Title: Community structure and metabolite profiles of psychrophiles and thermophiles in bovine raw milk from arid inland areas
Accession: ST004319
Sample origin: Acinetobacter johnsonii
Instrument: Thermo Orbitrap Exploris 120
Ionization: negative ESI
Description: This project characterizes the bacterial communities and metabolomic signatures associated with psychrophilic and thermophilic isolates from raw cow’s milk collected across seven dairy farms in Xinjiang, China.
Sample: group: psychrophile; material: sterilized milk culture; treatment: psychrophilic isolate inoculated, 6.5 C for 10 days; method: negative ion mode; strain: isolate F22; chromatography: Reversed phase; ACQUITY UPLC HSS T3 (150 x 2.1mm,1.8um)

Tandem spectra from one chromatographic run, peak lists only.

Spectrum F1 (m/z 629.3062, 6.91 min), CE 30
297.2426/7, 381.2065/4, 409.2032/12, 425.1995/7, 461.0993/49, 462.0997/8, 575.1814/4, 582.5408/4, 583.2996/100, 584.2994/20

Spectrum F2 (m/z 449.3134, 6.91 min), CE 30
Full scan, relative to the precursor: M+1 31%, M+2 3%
116.0723/11, 159.0854/13, 223.0292/13, 225.0069/7, 226.0109/8, 227.0062/11, 269.0355/25, 270.0365/21, 271.0322/100, 353.3454/12, 387.3292/17, 389.3081/13, 391.2191/52, 414.1934/12

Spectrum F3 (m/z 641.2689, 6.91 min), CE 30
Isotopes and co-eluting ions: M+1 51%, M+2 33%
116.9289/100, 117.9295/5, 463.2755/69, 464.2798/7, 469.2144/5, 470.2190/9, 471.2140/7, 472.2111/4, 505.3215/53, 506.3229/7, 507.3204/5, 508.3219/8, 585.2988/4, 594.5512/5

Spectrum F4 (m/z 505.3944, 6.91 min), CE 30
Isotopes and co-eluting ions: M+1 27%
56.1560/4, 96.9604/2, 505.3949/100

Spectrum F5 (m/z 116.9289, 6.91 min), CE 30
99.9261/2, 116.9290/100

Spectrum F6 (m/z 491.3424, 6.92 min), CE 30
433.2647/100, 434.2669/13

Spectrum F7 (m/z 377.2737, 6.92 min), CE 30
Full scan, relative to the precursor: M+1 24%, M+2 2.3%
57.6651/96, 61.3053/97, 63.1305/100, 79.0889/86, 144.9652/97, 151.9722/89, 178.6610/92

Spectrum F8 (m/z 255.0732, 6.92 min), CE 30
51.0083/100, 69.9237/90, 96.0430/81

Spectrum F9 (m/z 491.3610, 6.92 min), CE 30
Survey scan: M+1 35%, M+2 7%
433.2646/100, 434.2670/13

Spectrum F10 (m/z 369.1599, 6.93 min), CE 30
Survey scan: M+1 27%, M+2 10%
223.0329/12, 291.3547/13, 323.3335/100, 324.3383/23, 328.0973/14

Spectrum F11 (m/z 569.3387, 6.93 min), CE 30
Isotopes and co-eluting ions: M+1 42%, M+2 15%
391.2353/63, 392.2374/100, 393.2353/86, 394.2372/6, 506.3240/3, 507.3212/5, 524.3373/4, 525.3332/6

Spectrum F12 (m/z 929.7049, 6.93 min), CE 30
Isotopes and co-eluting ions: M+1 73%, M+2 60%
99.9260/6, 116.9290/100, 117.9292/6

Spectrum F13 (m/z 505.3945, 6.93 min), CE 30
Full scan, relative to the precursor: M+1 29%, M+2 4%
63.0092/7, 96.9605/77, 98.9560/17, 416.2884/7, 461.1003/100, 462.0988/21

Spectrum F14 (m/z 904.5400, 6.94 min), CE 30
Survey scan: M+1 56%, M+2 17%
99.9262/6, 116.9290/100, 117.9291/7

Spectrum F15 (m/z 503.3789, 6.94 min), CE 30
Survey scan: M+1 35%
55.9320/4, 79.9577/1, 96.9605/2, 503.3790/100

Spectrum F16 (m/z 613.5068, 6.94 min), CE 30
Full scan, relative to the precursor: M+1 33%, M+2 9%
273.0786/9, 281.2491/31, 346.9222/6, 347.9219/6, 348.9193/18, 381.2076/38, 388.9688/12, 389.9686/9, 390.9667/30, 409.2035/100, 410.2077/14, 463.0100/9, 477.2699/9, 568.5279/7

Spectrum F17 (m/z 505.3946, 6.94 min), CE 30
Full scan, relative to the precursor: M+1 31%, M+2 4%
96.9606/34, 98.9565/10, 152.9960/7, 243.1215/6, 461.0991/100, 462.0998/21

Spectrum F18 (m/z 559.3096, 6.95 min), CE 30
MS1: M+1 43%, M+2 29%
175.0409/27, 227.2035/31, 355.2146/13, 389.9491/14, 391.2347/100, 559.3112/53

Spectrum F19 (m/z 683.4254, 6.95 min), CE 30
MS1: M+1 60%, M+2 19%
505.3222/100, 506.3243/14

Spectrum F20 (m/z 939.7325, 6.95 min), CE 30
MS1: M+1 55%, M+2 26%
116.9289/100, 117.9290/8, 236.1049/5, 241.2185/7, 255.2335/7, 279.2325/10, 280.2368/8, 281.2500/11, 527.1921/6, 528.1890/10, 541.2084/10, 542.2065/13, 543.2136/12, 614.2288/7

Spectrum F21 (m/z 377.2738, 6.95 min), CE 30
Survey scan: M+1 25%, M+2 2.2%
53.5211/56, 57.0967/43, 70.1669/45, 92.5065/47, 283.2647/60, 295.0988/51, 310.1215/100

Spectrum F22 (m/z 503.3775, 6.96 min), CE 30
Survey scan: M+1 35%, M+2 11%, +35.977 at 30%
55.9320/4, 96.9605/2, 135.0839/1, 272.7816/1, 503.3791/100

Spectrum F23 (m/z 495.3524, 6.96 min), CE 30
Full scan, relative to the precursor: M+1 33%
55.0402/4, 96.9601/1, 255.2343/1, 315.9626/1, 355.0932/1, 436.2641/2, 437.2635/1, 495.3531/100

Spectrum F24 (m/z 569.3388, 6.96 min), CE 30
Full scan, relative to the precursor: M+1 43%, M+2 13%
391.2354/65, 392.2376/100, 393.2353/82, 394.2379/5, 507.3229/3, 524.3377/4, 525.3340/6

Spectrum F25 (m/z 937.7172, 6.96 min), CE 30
116.9291/100, 241.2182/29, 255.2336/18, 269.2492/16, 279.2338/67, 281.2492/15, 526.1919/44, 527.2016/15, 540.1962/19, 541.2098/66, 542.2174/18, 612.2247/16, 613.2315/16, 627.2546/14

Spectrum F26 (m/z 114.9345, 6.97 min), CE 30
71.0143/1, 97.9317/2, 114.9345/100

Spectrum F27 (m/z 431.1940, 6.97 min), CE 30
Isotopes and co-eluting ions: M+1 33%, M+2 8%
100.9337/3, 162.9165/13, 177.9045/10, 178.9117/22, 199.1440/2, 205.9344/3, 299.0262/2, 341.0747/4, 383.9479/2, 413.1833/17, 431.1945/100

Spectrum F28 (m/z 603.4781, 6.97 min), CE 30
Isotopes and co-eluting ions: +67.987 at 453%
116.9293/19, 120.9374/8, 180.8922/12, 255.2348/15, 308.2615/8, 350.2379/100, 392.2505/34, 393.1968/30, 454.8478/8, 469.2163/14, 551.3112/27, 576.0516/8

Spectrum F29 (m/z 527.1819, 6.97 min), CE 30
116.9292/13, 391.2352/100, 392.2396/12, 393.2371/5, 394.2381/8, 465.2539/4, 481.2878/7

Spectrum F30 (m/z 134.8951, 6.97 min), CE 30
134.0478/1, 134.8665/4, 134.8951/100, 134.9169/1, 134.9221/1, 134.9396/1

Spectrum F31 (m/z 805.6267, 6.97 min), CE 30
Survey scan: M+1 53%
255.2339/30, 256.2369/8, 281.2495/57, 282.2527/27, 283.2653/5, 627.5229/100, 628.5269/17, 759.6179/4

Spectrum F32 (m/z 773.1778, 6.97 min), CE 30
116.9289/21, 152.9966/5, 178.8844/6, 196.8954/11, 281.2494/100, 282.2532/7, 283.2652/13, 309.2804/4, 641.0024/5

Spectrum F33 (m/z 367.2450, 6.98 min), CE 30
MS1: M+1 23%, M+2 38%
52.9130/65, 349.1675/100

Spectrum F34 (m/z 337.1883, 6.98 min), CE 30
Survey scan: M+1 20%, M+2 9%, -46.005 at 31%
53.1871/35, 69.4398/34, 88.3446/33, 91.4098/30, 291.1833/100

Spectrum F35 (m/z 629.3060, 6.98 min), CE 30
297.2437/4, 409.2047/9, 425.1975/8, 461.0994/48, 462.1001/11, 575.1813/4, 583.2999/100, 584.3033/20

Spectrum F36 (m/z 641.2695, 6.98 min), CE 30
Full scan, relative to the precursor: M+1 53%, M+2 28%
116.9289/100, 117.9290/4, 463.2751/53, 464.2774/3, 470.2149/5, 471.2120/7, 505.3224/44, 506.3255/6, 508.3253/6

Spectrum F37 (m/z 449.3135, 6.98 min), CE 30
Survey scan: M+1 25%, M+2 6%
76.6321/40, 77.5123/36, 78.7216/36, 84.4419/33, 91.7104/40, 96.7084/33, 122.7070/35, 207.0712/36, 271.0334/100, 284.4465/36, 391.2180/59

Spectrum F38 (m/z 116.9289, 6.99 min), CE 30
99.9261/2, 116.9289/100

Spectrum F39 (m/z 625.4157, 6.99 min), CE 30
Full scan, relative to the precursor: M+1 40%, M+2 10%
96.9603/1, 116.9288/1, 409.2020/1, 425.1989/1, 567.2549/1, 625.4167/100

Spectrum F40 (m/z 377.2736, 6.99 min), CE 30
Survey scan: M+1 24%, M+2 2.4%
107.0613/61, 279.6960/73, 283.2660/100, 295.0985/86

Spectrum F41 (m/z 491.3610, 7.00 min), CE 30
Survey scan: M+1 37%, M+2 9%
433.2645/100, 434.2659/11

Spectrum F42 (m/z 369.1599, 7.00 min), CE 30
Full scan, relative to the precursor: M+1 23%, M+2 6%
84.0142/12, 96.8777/14, 168.9894/31, 171.1385/14, 209.0689/15, 323.1548/31, 323.3333/100

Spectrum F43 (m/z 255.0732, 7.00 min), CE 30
117.8464/83, 146.9375/100

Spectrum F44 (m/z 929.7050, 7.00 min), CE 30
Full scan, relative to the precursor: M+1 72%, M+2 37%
99.9261/6, 116.9290/100, 117.9291/5

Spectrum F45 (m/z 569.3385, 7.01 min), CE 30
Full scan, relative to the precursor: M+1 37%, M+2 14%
391.2350/62, 392.2375/100, 393.2351/80, 394.2374/5, 506.3245/4, 507.3228/5, 524.3337/3, 525.3342/5

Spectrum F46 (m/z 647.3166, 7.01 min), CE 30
78.9593/11, 152.9963/32, 241.2186/4, 255.2336/100, 256.2381/4, 346.9231/8, 388.9677/14, 391.2266/8, 409.2387/5, 461.0090/4, 469.2136/22, 583.2983/8, 628.5261/24, 629.5234/9

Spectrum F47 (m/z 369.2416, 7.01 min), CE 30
168.9902/41, 209.0679/15, 323.1546/29, 323.3329/100, 324.3380/16, 345.7538/13

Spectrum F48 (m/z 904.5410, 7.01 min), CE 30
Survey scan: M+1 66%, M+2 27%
99.9261/5, 116.9289/100, 117.9289/6

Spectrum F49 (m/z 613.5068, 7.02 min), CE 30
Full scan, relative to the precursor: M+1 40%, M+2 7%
281.2493/36, 346.9230/6, 348.9185/13, 381.2078/38, 382.2113/6, 388.9689/11, 389.9686/6, 390.9658/26, 409.2029/100, 410.2079/15, 463.0042/10, 477.2660/6, 567.5443/5, 568.5207/7

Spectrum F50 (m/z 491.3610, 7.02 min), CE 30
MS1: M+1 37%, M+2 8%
85.8796/3, 434.2662/48, 435.2644/100, 436.2664/10

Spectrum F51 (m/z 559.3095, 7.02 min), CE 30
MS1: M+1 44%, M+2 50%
227.2029/47, 391.2360/100, 523.3369/18, 559.3052/29

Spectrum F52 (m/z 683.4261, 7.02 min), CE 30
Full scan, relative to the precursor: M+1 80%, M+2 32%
505.3221/100, 506.3239/15

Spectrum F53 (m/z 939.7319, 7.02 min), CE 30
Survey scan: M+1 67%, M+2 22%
99.9265/7, 116.9291/100, 117.9290/9, 181.9675/5, 241.2182/8, 255.2340/9, 279.2344/11, 281.2500/5, 528.1884/10, 541.2000/5, 542.2109/7, 543.2120/18, 886.4375/5, 893.0256/5

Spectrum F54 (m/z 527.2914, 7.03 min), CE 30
116.9290/16, 391.2354/100, 392.2395/15, 393.2348/3, 394.2380/6, 463.2741/3, 465.2570/4, 481.2823/5

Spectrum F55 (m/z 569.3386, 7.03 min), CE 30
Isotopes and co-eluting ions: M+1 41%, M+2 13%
391.2354/62, 392.2376/100, 393.2353/77, 394.2358/6, 507.3250/4, 524.3344/4, 525.3325/6

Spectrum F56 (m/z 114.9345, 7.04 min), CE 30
97.9316/2, 114.9345/100

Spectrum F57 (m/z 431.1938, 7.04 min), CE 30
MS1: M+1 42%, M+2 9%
100.9336/4, 160.9007/2, 162.9164/13, 177.9037/7, 178.9116/21, 187.9251/2, 205.9333/2, 282.9951/2, 341.0699/2, 413.1852/17, 414.1852/3, 420.6506/2, 429.0814/2, 431.1945/100

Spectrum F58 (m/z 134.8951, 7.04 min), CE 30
134.0478/1, 134.8665/4, 134.8952/100, 134.9168/1, 134.9221/1, 134.9398/1

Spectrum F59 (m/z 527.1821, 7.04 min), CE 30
116.9289/17, 391.2354/100, 392.2363/12, 393.2368/7, 394.2352/10, 465.2558/4, 481.2872/8

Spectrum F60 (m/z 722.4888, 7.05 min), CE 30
116.9289/5, 152.9961/7, 241.2183/14, 242.2222/4, 255.2336/11, 256.2381/3, 269.2492/6, 270.2525/2, 277.2179/9, 279.2337/30, 280.2396/3, 281.2483/2, 303.2324/2, 722.4901/100
